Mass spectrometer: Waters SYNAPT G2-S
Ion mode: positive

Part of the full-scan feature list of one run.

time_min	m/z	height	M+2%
15.43	535.250	5.7e2	-
15.43	389.200	4.4e2	-
15.44	269.102	5.2e2	-
15.45	399.155	4.4e2	-
15.48	399.179	5.7e2	-
15.50	240.093	7.1e2	-
15.51	279.093	6.5e2	-
15.51	297.097	5.8e2	-
15.52	389.196	4.7e2	-
15.53	400.180	4.3e2	-
15.54	393.208	4.7e2	-
15.55	406.225	6.2e2	-
15.55	297.097	6.6e2	-
15.55	134.993	6.4e2	-
15.57	377.178	4.6e2	-
15.57	406.222	6.9e2	-
15.61	476.141	4.8e2	-
15.65	297.096	5.2e2	-
15.66	360.170	4.5e2	-
15.66	416.142	4.4e2	-
15.66	377.185	4.3e2	-
15.66	196.031	4.2e2	-
15.70	399.159	9.3e2	-
15.73	399.178	9.8e2	-
15.73	492.115	5.0e2	-
15.73	406.223	7.1e2	-
15.73	393.209	4.8e2	-
15.74	181.034	7.9e2	-
15.74	240.090	5.2e2	-
15.74	416.137	4.8e2	-
15.76	1154.520	9.8e2	-
15.76	373.184	4.7e2	-
15.76	1195.548	4.2e2	-
15.85	377.185	6.3e2	-
15.85	476.143	5.3e2	-
15.86	399.176	7.7e2	-
15.89	360.177	4.4e2	-
15.90	535.251	8.2e2	-
15.90	360.361	4.3e2	-
15.91	377.180	7.4e2	-
